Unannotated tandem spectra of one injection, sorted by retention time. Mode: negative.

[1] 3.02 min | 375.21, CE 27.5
256.12 [3]
255.12 [100]
241.02 [4]

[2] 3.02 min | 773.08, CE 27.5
754.54 [3]
753.40 [6]
713.11 [2]
655.08 [6]
653.10 [100]
543.31 [4]
535.34 [5]
533.22 [15]
457.26 [6]
397.21 [19]

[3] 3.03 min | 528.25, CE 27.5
510.38 [2]
438.28 [8]
407.98 [2]
390.08 [7]
367.16 [15]
366.16 [100]
348.14 [5]
335.21 [6]
334.12 [34]

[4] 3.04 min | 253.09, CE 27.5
235.99 [2]
234.94 [7]
225.20 [3]
210.09 [5]
209.09 [38]
178.08 [14]
132.10 [5]
131.05 [100]
120.96 [5]
113.05 [8]
73.91 [7]

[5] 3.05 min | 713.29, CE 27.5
696.45 [20]
695.31 [84]
694.54 [17]
690.79 [7]
670.06 [6]
669.07 [9]
638.34 [8]
621.36 [12]
599.41 [24]
550.27 [7]
529.35 [6]
528.42 [23]
494.36 [9]
493.29 [41]
486.27 [23]
485.34 [100]
472.20 [6]
471.23 [26]
468.38 [9]
454.42 [8]
358.21 [18]
335.98 [7]

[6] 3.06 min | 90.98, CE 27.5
90.93 [100]
88.97 [7]
70.88 [7]
58.99 [6]

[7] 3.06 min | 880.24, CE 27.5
865.77 [14]
864.93 [13]
859.05 [21]
858.21 [100]
849.07 [4]
843.96 [6]
843.24 [12]
837.08 [8]
836.23 [19]

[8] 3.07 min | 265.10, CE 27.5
237.09 [3]
223.08 [5]
205.93 [13]
195.01 [10]
193.98 [100]
151.99 [4]

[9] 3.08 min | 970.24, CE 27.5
961.00 [5]
953.07 [28]
952.15 [100]
786.94 [6]
786.06 [35]
777.06 [8]
746.08 [6]
737.96 [4]
737.18 [23]
349.24 [5]

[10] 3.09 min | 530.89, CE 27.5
265.00 [100]

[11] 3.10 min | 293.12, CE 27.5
250.07 [9]
249.08 [100]

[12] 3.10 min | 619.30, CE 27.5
602.20 [8]
601.33 [19]
600.36 [6]
598.04 [4]
576.38 [23]
575.44 [100]
574.29 [4]
505.29 [20]
504.12 [11]
454.40 [6]
449.42 [4]
448.19 [13]
409.39 [13]
358.35 [5]
357.34 [5]
340.35 [6]
335.11 [6]
308.05 [4]
283.99 [4]
226.07 [22]
211.18 [18]
208.12 [18]

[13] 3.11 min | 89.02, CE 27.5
88.92 [100]
71.07 [1]

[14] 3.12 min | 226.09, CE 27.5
183.00 [4]
182.04 [41]
181.00 [100]

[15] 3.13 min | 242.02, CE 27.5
225.06 [100]

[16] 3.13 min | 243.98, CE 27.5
227.03 [100]
225.91 [6]

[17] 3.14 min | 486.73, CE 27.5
243.93 [73]
243.03 [24]
241.92 [100]
226.90 [5]
224.91 [8]

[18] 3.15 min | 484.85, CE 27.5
242.13 [100]
224.94 [4]

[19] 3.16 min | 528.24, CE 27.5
510.04 [5]
508.89 [9]
390.10 [4]
367.23 [13]
366.09 [100]
358.21 [3]
335.21 [5]
334.20 [26]
300.13 [5]

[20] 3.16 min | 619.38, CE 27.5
601.32 [4]
576.40 [33]
575.40 [100]
504.36 [7]
456.15 [2]
410.37 [3]
409.33 [17]
376.20 [4]
375.09 [9]
373.92 [3]
373.05 [2]
310.21 [3]
264.24 [3]
255.01 [3]
227.19 [2]
226.18 [27]
211.04 [14]
208.10 [20]

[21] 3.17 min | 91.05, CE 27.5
90.93 [100]
88.97 [6]
70.97 [10]
59.04 [5]

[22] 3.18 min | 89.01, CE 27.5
88.96 [100]
88.16 [7]

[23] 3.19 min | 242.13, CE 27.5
225.94 [10]
224.93 [100]
223.16 [3]
198.09 [2]
197.01 [3]

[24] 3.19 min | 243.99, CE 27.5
227.97 [10]
226.92 [100]
226.23 [18]
225.29 [9]
198.89 [4]

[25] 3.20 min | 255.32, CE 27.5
255.38 [37]
242.79 [10]
241.04 [4]
240.13 [53]
239.09 [9]
237.03 [74]
231.05 [5]
228.15 [4]
227.24 [24]
226.09 [21]
224.80 [16]
223.06 [4]
212.11 [32]
211.09 [100]
210.06 [24]
199.05 [5]
193.15 [9]
191.10 [8]
183.38 [8]
152.87 [8]
112.87 [5]
74.03 [5]

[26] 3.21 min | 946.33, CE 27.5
929.58 [14]
928.57 [20]
927.97 [9]
926.76 [2]
922.82 [2]
917.50 [49]
916.40 [100]
915.14 [3]
914.25 [3]
899.57 [5]
898.55 [8]
897.93 [2]
597.34 [2]
483.29 [6]
482.29 [19]

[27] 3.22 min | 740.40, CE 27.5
729.66 [2]
722.25 [4]
721.39 [3]
697.05 [6]
695.09 [3]
659.69 [2]
629.56 [100]
628.89 [98]
627.90 [3]

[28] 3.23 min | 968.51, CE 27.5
951.40 [8]
950.38 [13]
939.40 [42]
938.38 [100]
505.30 [6]
504.30 [39]
447.34 [3]

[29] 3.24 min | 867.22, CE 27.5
858.24 [26]
850.16 [10]
849.24 [6]
845.75 [39]
845.04 [31]
837.25 [7]
836.21 [16]
823.31 [6]
803.67 [19]
802.68 [100]
798.96 [5]
794.32 [29]
793.42 [28]
780.60 [10]
772.54 [4]
771.79 [7]
754.72 [4]
750.18 [6]
748.02 [5]
721.42 [4]
593.53 [4]
496.46 [11]

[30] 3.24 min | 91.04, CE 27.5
91.01 [100]
88.97 [3]
70.87 [9]
59.00 [4]

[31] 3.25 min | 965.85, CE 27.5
956.07 [5]
951.08 [67]
950.25 [100]
947.83 [3]
947.16 [7]
943.08 [2]
942.17 [12]
941.14 [23]
922.17 [2]
899.54 [2]

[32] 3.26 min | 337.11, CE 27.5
294.08 [10]
293.10 [100]

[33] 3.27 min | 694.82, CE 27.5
684.61 [5]
683.97 [15]
681.71 [3]
680.36 [12]
679.49 [100]
676.37 [6]
675.35 [19]
670.36 [4]
668.92 [7]
668.27 [17]
664.65 [3]
663.92 [5]
655.89 [3]
654.71 [7]
651.59 [6]
649.32 [5]
632.62 [9]
610.33 [3]
483.81 [5]
467.58 [4]
338.84 [8]
337.23 [6]

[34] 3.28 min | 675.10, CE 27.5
338.15 [6]
337.07 [100]
294.17 [2]
293.05 [33]
278.04 [4]
277.09 [8]

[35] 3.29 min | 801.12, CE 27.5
690.57 [72]
689.89 [100]
668.07 [3]

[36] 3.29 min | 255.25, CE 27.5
255.31 [67]
240.13 [32]
238.29 [35]
236.95 [100]
236.20 [48]
228.19 [14]
226.92 [7]
226.03 [40]
223.64 [12]
212.14 [9]
211.09 [61]
210.14 [21]
206.99 [5]
197.09 [17]
193.12 [13]
181.85 [8]
180.13 [33]
177.98 [6]
166.71 [9]
160.10 [10]
131.20 [12]
113.00 [10]

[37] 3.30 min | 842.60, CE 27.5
831.94 [56]
825.84 [72]
824.52 [92]
823.52 [46]
821.16 [39]
819.31 [28]
815.98 [26]
810.34 [38]
809.40 [40]
806.09 [33]
804.16 [57]
802.47 [29]
797.20 [100]
794.02 [46]
783.99 [60]
752.38 [25]
732.23 [77]
731.22 [40]
708.93 [33]
660.34 [27]
648.43 [38]
565.41 [35]

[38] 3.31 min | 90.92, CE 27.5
91.03 [100]
88.87 [3]
70.97 [8]
58.90 [5]

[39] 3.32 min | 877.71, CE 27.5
861.96 [32]
861.21 [76]
860.52 [36]
858.93 [62]
857.63 [33]
855.47 [32]
854.44 [95]
846.34 [47]
841.12 [51]
836.36 [21]
834.32 [33]
833.69 [33]
832.92 [100]
830.53 [25]
828.22 [30]
825.50 [78]
818.06 [31]
778.75 [39]
766.50 [21]
701.64 [37]
698.40 [25]
571.71 [52]

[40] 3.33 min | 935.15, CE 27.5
926.10 [50]
918.09 [31]
917.10 [65]
911.93 [22]
904.46 [19]
903.66 [6]
902.73 [7]
890.24 [6]
889.40 [10]
859.00 [9]
825.23 [9]
824.12 [11]
819.56 [6]
801.81 [9]
764.71 [5]
638.26 [36]
637.22 [100]
620.26 [20]
619.26 [32]
557.36 [9]
540.29 [14]
539.36 [73]

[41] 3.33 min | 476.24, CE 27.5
282.17 [9]
281.04 [100]
194.18 [4]

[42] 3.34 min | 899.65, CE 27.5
891.40 [4]
890.40 [75]
882.72 [22]
881.77 [79]
877.15 [8]
867.69 [7]
838.39 [4]
822.65 [6]
818.15 [4]
789.18 [5]
787.66 [4]
777.65 [4]
769.03 [4]
638.18 [44]
637.24 [100]
620.17 [16]
619.21 [66]
558.22 [6]
557.26 [12]
540.30 [30]
539.20 [98]
402.17 [4]

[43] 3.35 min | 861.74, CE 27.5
852.84 [19]
846.05 [5]
845.19 [14]
844.22 [42]
843.14 [15]
839.57 [8]
834.17 [6]
831.75 [6]
831.14 [12]
821.45 [5]
813.35 [4]
803.58 [5]
773.61 [18]
772.60 [100]
764.32 [26]
763.54 [35]
750.59 [7]
741.33 [7]
732.88 [8]
731.51 [4]
723.51 [19]
714.86 [4]

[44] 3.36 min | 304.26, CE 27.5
261.08 [6]
260.11 [100]
226.10 [3]
173.02 [2]
98.97 [4]

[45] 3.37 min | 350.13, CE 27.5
332.15 [2]
263.05 [100]
245.12 [22]
211.14 [12]

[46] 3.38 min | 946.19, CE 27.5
937.26 [7]
929.64 [5]
928.78 [9]
924.02 [5]
916.29 [7]
915.43 [5]
904.31 [5]
901.54 [5]
896.65 [5]
866.64 [4]
853.97 [5]
833.72 [5]
829.42 [11]
677.38 [9]
666.89 [4]
661.21 [6]
660.22 [23]
659.21 [100]
641.20 [8]
562.28 [11]
561.21 [26]
539.35 [13]

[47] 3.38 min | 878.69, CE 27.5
869.28 [27]
868.61 [99]
864.96 [24]
863.82 [67]
860.33 [61]
859.12 [100]
855.51 [52]
848.67 [27]
847.41 [31]
846.70 [32]
841.55 [24]
838.11 [24]
834.57 [62]
833.80 [47]
820.58 [26]
807.46 [33]
802.75 [30]
801.08 [39]
743.41 [35]
635.24 [22]
474.35 [20]
377.19 [25]

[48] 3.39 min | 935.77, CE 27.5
927.07 [3]
926.14 [100]
918.71 [7]
917.63 [39]
916.84 [24]
904.78 [3]
904.01 [2]
858.67 [3]
857.70 [6]
639.25 [8]
638.27 [31]
637.23 [92]
621.34 [3]
620.25 [18]
619.23 [42]
557.36 [10]
541.33 [5]
540.31 [28]
539.25 [78]

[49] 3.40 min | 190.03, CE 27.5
190.01 [40]
174.90 [13]
162.97 [2]
162.19 [2]
148.08 [9]
146.93 [100]

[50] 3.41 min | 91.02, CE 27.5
90.96 [100]
88.92 [4]
71.00 [12]
59.00 [4]

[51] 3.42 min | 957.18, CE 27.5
948.49 [29]
947.65 [31]
946.93 [32]
945.91 [63]
940.08 [37]
937.65 [33]
936.32 [18]
926.91 [17]
925.03 [42]
904.14 [30]
896.53 [22]
865.88 [23]
864.99 [21]
820.27 [17]
699.22 [20]
682.21 [44]
681.15 [100]
659.20 [49]
658.44 [21]
583.19 [20]
561.18 [48]
539.17 [18]

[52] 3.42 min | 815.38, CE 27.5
807.49 [6]
806.36 [31]
799.17 [25]
798.52 [50]
797.84 [100]
796.41 [5]
789.51 [6]
788.72 [13]
783.99 [4]
761.26 [5]
758.34 [13]
756.76 [4]
754.84 [4]
708.04 [9]
707.40 [13]
704.33 [5]
698.85 [42]
691.23 [4]
677.63 [6]
647.31 [5]
593.23 [14]
445.39 [5]

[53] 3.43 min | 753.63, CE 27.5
741.25 [4]
736.78 [3]
643.03 [25]
642.31 [29]
641.58 [100]
633.35 [3]
632.28 [2]

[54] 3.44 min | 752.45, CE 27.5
743.08 [5]
741.07 [7]
737.42 [3]
736.53 [7]
732.18 [4]
694.43 [2]
693.53 [2]
688.68 [3]
642.34 [14]
641.41 [100]

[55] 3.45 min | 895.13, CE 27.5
881.12 [6]
880.07 [100]
877.57 [6]
876.79 [8]
871.75 [60]
870.99 [51]
865.17 [96]
862.16 [6]
856.54 [15]
855.93 [12]
850.23 [24]
841.21 [7]
835.35 [4]
829.71 [3]
796.19 [2]
787.56 [3]
783.10 [2]

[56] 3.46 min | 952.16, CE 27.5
937.54 [59]
936.82 [62]
934.61 [9]
933.94 [11]
928.60 [100]
927.86 [77]
922.63 [89]
921.94 [72]
920.12 [4]
919.21 [19]
913.76 [25]
913.00 [29]
907.95 [4]
907.20 [34]
904.20 [4]
899.03 [3]
898.18 [7]
892.14 [6]
879.05 [3]
853.82 [4]
844.56 [7]
730.51 [13]

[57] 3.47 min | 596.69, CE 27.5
586.42 [48]
580.58 [37]
576.69 [100]
570.47 [6]
566.56 [17]
556.56 [2]

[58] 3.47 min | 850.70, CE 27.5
740.45 [13]
739.67 [100]
627.32 [3]

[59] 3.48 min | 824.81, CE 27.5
814.28 [3]
813.40 [3]
812.19 [6]
811.35 [17]
803.37 [3]
794.64 [3]
778.80 [3]
769.68 [30]
765.91 [5]
765.11 [100]
761.51 [3]
760.62 [7]
725.96 [7]
717.26 [27]
715.35 [7]
713.35 [13]
709.14 [3]
704.61 [3]
701.94 [5]
693.57 [3]
609.62 [5]
483.70 [5]

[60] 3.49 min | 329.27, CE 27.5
312.16 [7]
311.19 [39]
285.18 [4]
272.22 [14]
271.16 [100]
267.21 [3]
254.02 [4]
253.15 [5]

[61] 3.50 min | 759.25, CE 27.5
750.22 [8]
749.04 [9]
748.30 [40]
746.57 [14]
744.48 [7]
743.77 [100]
742.58 [4]
740.46 [6]
739.27 [23]
734.97 [4]
714.50 [5]
709.73 [6]
705.07 [8]
704.41 [17]
703.43 [9]
700.97 [12]
700.31 [5]
695.82 [5]
680.23 [5]
619.55 [4]
536.32 [4]
377.82 [4]

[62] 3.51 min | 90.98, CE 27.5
90.95 [100]
89.05 [4]
70.87 [8]
58.91 [6]

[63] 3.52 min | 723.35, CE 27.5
712.13 [7]
711.05 [3]
707.77 [100]
703.48 [14]
696.80 [7]
689.15 [5]

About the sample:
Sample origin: Rattus norvegicus
MS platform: Thermo Q Exactive Orbitrap
Method: negative mode, reversed phase C18-PFP
Material: brain tissue
Sample: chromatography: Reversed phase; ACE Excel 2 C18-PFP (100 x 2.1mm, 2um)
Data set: Cocaine administration and withdrawal
